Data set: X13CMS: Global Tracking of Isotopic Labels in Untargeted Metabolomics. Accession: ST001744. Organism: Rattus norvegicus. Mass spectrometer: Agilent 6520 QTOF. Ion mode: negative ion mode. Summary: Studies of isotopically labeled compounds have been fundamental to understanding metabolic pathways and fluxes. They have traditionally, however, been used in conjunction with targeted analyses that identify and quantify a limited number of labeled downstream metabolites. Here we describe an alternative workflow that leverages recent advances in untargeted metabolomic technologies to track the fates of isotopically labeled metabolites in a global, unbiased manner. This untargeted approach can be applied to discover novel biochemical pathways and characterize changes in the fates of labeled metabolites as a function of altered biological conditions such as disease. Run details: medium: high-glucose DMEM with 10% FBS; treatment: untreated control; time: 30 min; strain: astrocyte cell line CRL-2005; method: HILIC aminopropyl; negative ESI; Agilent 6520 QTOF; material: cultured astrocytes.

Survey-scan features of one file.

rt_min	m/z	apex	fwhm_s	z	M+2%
18.10	504.009	7.4e3	5	-	-
18.10	751.973	3.6e3	13	-	-
18.10	892.903	3.2e3	81	-	-
18.10	484.986	3.1e3	8	-	-
18.10	1042.968	3.0e3	10	-	-
18.10	801.933	2.5e3	8	-	-
18.12	586.002	7.0e3	14	-	-
18.12	667.994	6.5e3	52	-	-
18.12	866.865	6.1e3	51	-	-
18.12	728.902	4.6e3	84	-	-
18.12	937.976	3.6e3	8	-	-
18.12	842.831	3.0e3	7	-	-
18.12	946.865	2.9e3	20	-	-
18.12	783.896	2.8e3	30	-	-
18.12	745.039	2.8e3	15	-	-
18.12	884.931	2.5e3	8	-	-
18.12	961.952	2.4e3	4	-	-
18.12	739.956	2.4e3	5	-	-
18.13	725.930	4.4e3	14	-	-
18.13	864.865	3.9e3	53	-	-
18.13	1076.917	3.4e3	15	-	-
18.13	867.900	3.1e3	19	-	-
18.13	337.233	2.7e3	55	-	-
18.13	1088.832	2.7e3	16	-	-
18.13	879.395	2.6e3	8	-	-
18.15	784.862	7.8e3	73	-	-
18.15	700.860	5.8e3	77	-	-
18.15	503.943	3.9e3	10	-	-
18.15	938.955	3.5e3	16	-	-
18.15	915.934	2.4e3	7	-	-
18.16	644.900	1.1e4	82	-	-
18.16	119.048	7.3e3	8	-	-
18.16	949.889	2.9e3	23	-	-
18.16	474.994	2.8e3	71	-	-
18.16	843.912	2.8e3	12	-	-
18.16	423.939	2.6e3	56	-	-
18.16	795.878	2.6e3	26	-	-
18.18	810.904	4.1e3	68	-	-
18.18	1032.859	2.4e3	25	-	-
18.20	786.862	4.2e3	64	-	-
18.20	879.996	3.8e3	7	-	-
18.20	837.882	2.7e3	18	-	-
18.20	761.912	2.5e3	5	-	-
18.21	560.898	1.1e4	84	-	-
18.21	586.017	6.6e3	8	-	-
18.21	760.821	4.6e3	61	-	-
18.21	192.066	3.3e3	68	-	-
18.21	310.989	2.9e3	61	-	-
18.21	505.940	2.9e3	19	-	-
18.21	860.911	2.6e3	17	-	-
18.23	702.859	8.2e3	74	-	-
18.23	588.015	3.4e3	8	-	-
18.23	924.833	3.0e3	13	-	-
18.23	811.997	2.7e3	5	-	-
18.23	737.905	2.7e3	8	-	-
18.24	209.003	4.1e3	127	-	-
18.24	564.898	4.0e3	64	-	-
18.24	669.981	3.4e3	14	-	-
18.24	1018.947	3.3e3	10	-	-
18.24	754.890	2.7e3	27	-	-
18.24	797.392	2.5e3	8	-	-
18.24	872.915	2.4e3	8	-	-
18.24	925.880	2.3e3	9	-	-
18.26	562.897	1.0e4	86	-	-
18.26	645.947	3.2e3	45	-	-
18.26	342.010	3.0e3	72	-	-
18.27	704.859	4.3e3	75	-	-
18.27	996.921	3.4e3	14	-	-
18.27	785.899	3.0e3	32	-	-
18.27	812.010	3.0e3	7	-	-
18.27	758.830	2.8e3	24	-	-
18.27	119.973	2.7e3	93	-	-
18.27	847.921	2.5e3	20	-	-
18.29	504.015	7.7e3	49	-	-
18.29	739.931	2.9e3	11	-	-
18.30	681.948	3.5e3	12	-	-
18.32	342.930	4.9e3	70	-	-
18.32	725.942	3.6e3	27	-	-
18.32	843.898	2.5e3	8	-	-
18.34	320.971	4.4e3	92	-	-
18.34	823.909	2.5e3	9	-	-
18.35	845.933	2.8e3	27	-	-
18.35	1006.818	2.6e3	25	-	-
18.37	174.930	5.5e3	130	-	-
18.37	623.992	5.4e3	53	-	-
18.37	561.968	3.8e3	16	-	-
18.37	484.974	2.9e3	7	-	-
18.38	730.034	5.7e3	31	1	-
18.38	787.965	3.3e3	28	-	-
18.38	758.823	2.9e3	28	-	-
18.38	903.900	2.6e3	11	-	-
18.38	765.924	2.6e3	34	-	-
18.40	541.993	6.2e3	51	-	-
18.40	761.891	2.6e3	11	-	-
18.41	620.855	6.1e3	74	-	-
18.41	797.879	3.0e3	14	-	-
18.41	403.029	2.9e3	22	-	-
18.41	648.997	2.5e3	8	-	-
18.41	717.876	2.5e3	6	-	-
18.43	618.857	4.9e3	69	-	-
18.43	810.895	3.4e3	22	-	-
18.43	717.031	3.3e3	15	-	-
18.43	485.000	2.9e3	12	-	-
18.43	736.775	2.7e3	19	-	-
18.43	379.987	2.7e3	58	-	-
18.45	417.035	1.2e4	104	-	-
18.45	480.896	8.6e3	87	-	-
18.45	499.039	7.7e3	187	-	-
18.45	459.990	6.0e3	71	-	-
18.45	681.960	3.9e3	21	-	-
18.45	176.927	3.9e3	120	-	-
18.45	481.968	3.0e3	80	-	-
18.45	703.902	2.8e3	55	-	-
18.46	335.032	1.1e4	106	1	-
18.46	396.893	9.9e3	87	-	-
18.46	648.038	7.4e3	40	-	-
18.46	705.989	4.9e3	30	-	-
18.46	599.952	3.9e3	20	-	-
18.46	914.923	3.4e3	8	-	-
18.46	751.946	2.6e3	8	-	-
18.46	946.849	2.5e3	6	-	-
18.48	402.973	3.8e3	22	-	-
18.48	676.820	3.2e3	64	-	-
18.48	518.018	3.2e3	35	-	-
18.48	823.892	2.5e3	37	-	-
18.49	566.038	9.1e3	38	-	-
18.49	340.013	8.0e3	89	-	-
18.49	377.990	7.1e3	64	-	-
18.49	586.015	6.4e3	10	-	-
18.49	680.817	4.4e3	61	-	-
18.49	683.950	2.8e3	11	-	-
18.49	845.921	2.6e3	18	-	-
18.49	600.020	2.6e3	11	-	-
18.51	484.036	1.1e4	39	-	-
18.51	253.030	9.2e3	91	-	-
18.51	238.029	7.2e3	61	-	-
18.51	365.051	5.8e3	23	-	-
18.51	763.948	3.5e3	30	-	-
18.51	622.857	3.5e3	58	-	-
18.51	783.885	2.6e3	31	-	-
18.51	787.948	2.6e3	10	-	-
18.51	601.949	2.5e3	49	-	-
18.51	621.912	2.5e3	37	-	-
18.51	738.768	2.4e3	6	-	-
18.51	423.087	2.4e3	11	-	-
18.52	272.016	2.8e3	36	-	-
18.52	619.930	2.6e3	16	-	-
18.52	575.903	2.4e3	22	-	-
18.54	422.015	8.9e3	85	-	-
18.54	478.896	8.8e3	88	-	-
18.54	561.970	4.3e3	36	-	-
18.54	424.012	3.9e3	77	-	-
18.54	172.030	3.9e3	107	-	-
18.54	633.856	2.4e3	8	-	-
18.55	447.051	5.7e3	14	-	-
18.55	456.851	4.5e3	68	-	-
18.55	643.961	3.9e3	45	-	-
18.55	762.826	3.8e3	38	-	-
18.55	400.890	3.8e3	60	-	-
18.55	506.013	3.7e3	17	-	-
18.55	517.950	3.7e3	38	-	-
18.55	635.021	3.2e3	8	-	-
18.55	811.990	2.3e3	5	-	-
18.57	207.068	1.0e4	263	-	-
18.57	774.972	4.2e3	12	-	-
18.57	283.054	4.2e3	35	-	-
18.57	681.947	3.7e3	13	-	-
18.57	739.901	3.3e3	8	-	-
18.57	211.063	2.8e3	26	-	-
18.57	260.927	2.8e3	61	-	-
18.57	505.090	2.8e3	32	-	-
18.59	285.099	7.8e3	265	-	-
18.59	678.815	5.4e3	62	-	-
18.59	342.933	4.0e3	12	-	-
18.59	436.019	3.9e3	39	-	-
18.59	354.018	3.8e3	46	-	-
18.59	454.852	3.1e3	71	-	-
18.59	736.778	3.1e3	25	-	-
18.59	844.833	3.0e3	22	-	-
18.59	659.902	2.8e3	26	-	-
18.59	621.924	2.5e3	11	-	-
18.59	799.870	2.4e3	16	-	-
18.60	529.057	4.9e3	6	-	-
18.60	482.897	3.4e3	52	-	-
18.60	683.941	2.7e3	28	-	-
18.62	538.853	5.8e3	76	-	-
18.62	536.855	4.3e3	72	-	-
18.63	271.085	5.2e3	52	-	-
18.63	646.914	3.1e3	15	-	-
18.63	717.864	2.9e3	20	-	-
18.63	423.091	2.9e3	20	-	-
18.63	157.021	2.8e3	42	-	-
18.63	598.812	2.6e3	28	-	-
18.63	821.887	2.6e3	13	-	-
18.63	519.951	2.6e3	29	-	-
18.63	701.907	2.5e3	20	-	-
18.63	543.992	2.4e3	33	-	-
18.65	175.042	1.0e4	54	-	-
18.65	295.988	5.4e3	67	-	-
18.65	353.945	3.5e3	73	-	-
18.65	715.856	2.6e3	13	-	-
18.65	437.946	2.5e3	59	-	-
18.65	679.864	2.4e3	23	-	-
18.66	193.053	9.2e3	45	-	-
18.66	479.972	4.2e3	76	-	-
18.66	596.811	3.8e3	59	-	-
18.66	564.908	3.1e3	9	-	-
18.66	341.091	3.0e3	27	-	-
18.66	461.068	2.9e3	32	-	-
18.66	752.941	2.5e3	20	-	-
18.68	190.014	9.1e3	48	-	-
18.68	220.032	3.0e3	12	-	-
18.68	355.943	2.5e3	57	-	-
18.68	739.886	2.5e3	22	-	-
18.68	741.891	2.4e3	14	-	-
18.68	312.067	2.4e3	17	-	-
18.70	445.985	5.2e3	21	-	-
18.70	397.971	4.6e3	87	-	-
18.70	762.829	3.2e3	24	-	-
18.70	775.824	2.4e3	22	-	-
18.70	787.940	2.4e3	11	-	-
18.71	318.886	4.6e3	69	-	-
18.71	435.948	3.4e3	60	-	-
18.71	656.775	3.0e3	31	-	-
18.71	170.042	3.0e3	31	-	-
18.71	799.853	2.6e3	8	-	-
18.74	102.957	5.5e3	83	-	-
18.74	637.073	3.6e3	45	-	-
18.74	482.910	2.9e3	10	-	-
18.74	471.020	2.7e3	22	-	-
18.74	512.810	2.4e3	37	-	-
18.76	398.891	9.4e3	93	-	-
18.76	234.886	5.5e3	114	-	-
18.76	648.027	4.1e3	7	-	-
18.76	705.969	3.2e3	12	-	-
18.76	229.076	2.5e3	23	-	-
18.77	374.847	4.1e3	102	-	-
18.77	681.938	3.1e3	9	-	-
18.77	506.006	2.6e3	16	-	-
18.79	473.070	7.6e3	59	-	-
18.79	294.841	4.3e3	91	-	-
18.79	372.850	3.8e3	94	-	-
18.79	599.947	3.3e3	13	-	-
18.79	402.965	3.2e3	9	-	-
18.79	830.915	2.7e3	8	-	-
18.79	693.823	2.5e3	23	-	-
18.79	657.895	2.5e3	8	-	-
18.80	186.037	9.5e3	38	-	-
18.80	181.013	6.2e3	6	-	-
18.80	290.847	6.0e3	98	-	-
18.80	555.072	5.2e3	52	-	-
18.80	320.961	3.7e3	6	-	-
18.80	654.771	3.6e3	55	-	-
18.80	719.074	2.6e3	21	-	-
18.80	717.856	2.5e3	11	-	-
18.80	276.064	2.5e3	5	-	-
18.82	514.808	3.5e3	55	-	-
18.82	540.855	3.5e3	56	-	-
18.82	220.034	3.1e3	13	-	-
18.82	563.964	2.8e3	68	-	-
18.84	155.001	7.2e3	407	-	-
18.84	345.001	4.2e3	4	-	-
18.84	750.923	3.2e3	4	-	-
18.84	508.998	3.1e3	9	-	-
18.84	533.022	2.5e3	47	-	-
18.85	275.106	6.6e3	24	-	-
18.85	622.873	3.2e3	14	-	-
18.85	234.076	3.0e3	85	-	-
18.85	704.875	2.9e3	31	-	-
18.85	389.015	2.8e3	10	-	-
18.85	706.883	2.6e3	8	-	-
18.87	292.844	7.6e3	97	-	-
18.87	588.982	4.3e3	46	-	-
18.87	613.024	4.0e3	21	-	-
18.87	399.968	3.5e3	82	-	-
18.87	730.928	2.6e3	14	-	-
18.88	232.889	6.0e3	115	-	-
18.88	301.095	4.7e3	26	-	-
18.88	646.926	3.3e3	8	-	-
18.88	784.846	3.1e3	9	-	-
18.88	648.014	3.0e3	19	-	-
18.88	643.970	2.7e3	25	-	-
18.88	681.929	2.5e3	7	-	-
18.90	148.981	6.3e3	168	-	-
18.90	426.993	3.8e3	10	-	-
18.90	540.875	2.9e3	20	-	-
18.90	269.086	2.7e3	23	-	-
18.90	672.972	2.6e3	14	-	-
18.90	764.847	2.4e3	11	-	-
18.90	719.068	2.4e3	7	-	-
18.91	258.011	5.5e3	92	-	-
18.91	670.983	3.7e3	32	-	-
18.91	213.048	3.0e3	28	-	-
18.91	760.815	2.8e3	9	-	-
18.91	706.887	2.7e3	20	-	-
18.93	517.941	3.3e3	45	-	-
18.95	613.030	4.3e3	36	-	-
18.95	276.061	4.1e3	17	-	-
18.95	376.881	3.2e3	6	-	-
18.95	166.015	2.4e3	25	-	-
18.96	242.074	8.4e3	36	-	-
18.96	317.966	2.8e3	56	-	-
18.96	294.094	2.8e3	21	-	-
18.96	682.847	2.5e3	38	-	-
18.98	531.028	6.2e3	51	-	-
18.98	177.012	4.9e3	59	-	-
18.98	400.926	3.7e3	8	-	-
18.98	315.111	2.7e3	30	-	-
18.99	373.927	2.8e3	53	-	-
18.99	325.122	2.7e3	17	-	-
19.01	331.134	8.1e3	14	-	-
19.01	298.113	6.4e3	18	-	-
19.01	357.131	5.4e3	16	-	-
19.01	344.135	4.7e3	16	-	-
19.01	566.942	3.5e3	23	-	-
19.01	646.938	3.1e3	22	-	-
19.01	622.889	2.6e3	32	-	-
19.01	599.938	2.5e3	25	-	-
19.02	375.924	3.0e3	50	-	-
19.02	600.850	2.4e3	60	-	-
19.04	449.026	7.4e3	81	-	-
19.04	506.983	5.2e3	62	-	-
19.04	648.939	3.0e3	52	-	-
19.04	288.074	2.8e3	10	-	-
19.04	624.893	2.7e3	63	-	-
19.04	389.010	2.6e3	32	-	-
19.04	753.779	2.4e3	8	-	-
19.05	344.989	5.0e3	12	-	-
19.05	672.982	2.6e3	8	-	-
19.05	220.052	2.4e3	9	-	-
19.05	575.899	2.3e3	16	-	-
19.07	217.029	5.1e3	174	-	-
19.07	260.009	2.4e3	45	-	-
19.09	391.069	1.1e4	87	-	-
19.09	133.980	6.6e3	65	-	-
19.09	315.969	4.5e3	63	-	-
19.09	451.022	3.5e3	84	-	-
19.09	635.851	2.7e3	69	-	-
19.09	492.802	2.6e3	10	-	-
19.10	450.104	2.3e3	38	-	-
19.12	482.937	4.1e3	71	-	-
19.12	263.047	3.6e3	16	-	-
19.13	402.025	5.7e3	22	-	-
19.13	426.982	4.5e3	76	-	-
19.13	590.984	2.8e3	56	-	-
19.13	426.059	2.6e3	34	-	-
19.15	165.970	4.3e3	55	-	-
19.15	404.014	2.6e3	34	-	-
19.16	233.967	5.5e3	52	-	-
19.16	369.021	4.4e3	90	-	-
19.16	508.983	3.7e3	68	-	-
19.18	235.965	3.7e3	53	-	-
19.18	811.733	2.4e3	8	-	-
19.18	304.061	2.4e3	12	-	-
19.18	271.944	2.4e3	56	-	-
19.20	344.059	3.6e3	48	-	-
19.20	519.936	3.4e3	61	-	-
19.20	351.881	3.3e3	50	-	-
19.21	461.981	3.3e3	83	-	-
19.21	566.023	2.7e3	15	-	-
19.23	400.933	4.9e3	20	-	-
19.23	484.941	3.7e3	87	-	-
19.23	577.899	3.0e3	79	-	-
19.23	753.754	3.0e3	17	-	-
19.23	349.883	2.5e3	43	-	-
19.24	424.981	7.1e3	84	-	-
19.24	263.044	3.7e3	8	-	-
19.27	293.922	3.4e3	57	-	-
19.27	368.103	2.9e3	52	-	-
19.27	310.069	2.4e3	46	-	-
19.29	367.024	1.2e4	88	-	-
19.29	192.066	5.0e3	90	-	-
19.31	790.583	2.8e3	7	-	-
19.34	291.925	3.3e3	56	-	-
19.34	566.939	2.9e3	49	-	-
19.34	845.552	2.9e3	13	-	-
19.34	643.666	2.9e3	8	-	-
19.34	409.839	2.6e3	36	-	-
19.35	674.655	3.2e3	14	-	-
19.35	811.720	2.7e3	19	-	-
19.35	985.603	2.6e3	64	-	-
19.37	695.793	2.5e3	8	-	-
19.38	809.737	2.7e3	12	-	-
19.38	784.674	2.7e3	16	-	-
19.38	956.628	2.6e3	13	-	-
19.38	1136.368	2.5e3	10	-	-
19.40	987.571	2.6e3	15	-	-
19.40	540.888	2.6e3	34	-	-
19.41	727.662	2.7e3	6	-	-
19.43	542.896	3.0e3	67	-	-
19.45	811.709	3.3e3	58	-	-
19.45	643.656	2.8e3	15	-	-
19.46	154.027	3.9e3	40	-	-
19.46	877.504	3.3e3	46	-	-
19.46	1136.356	2.9e3	22	-	-
19.48	903.528	3.2e3	14	-	-
19.48	702.573	2.5e3	11	-	-
19.51	792.423	4.2e3	8	-	-
19.51	874.543	3.1e3	27	-	-
19.51	261.982	2.8e3	19	-	-
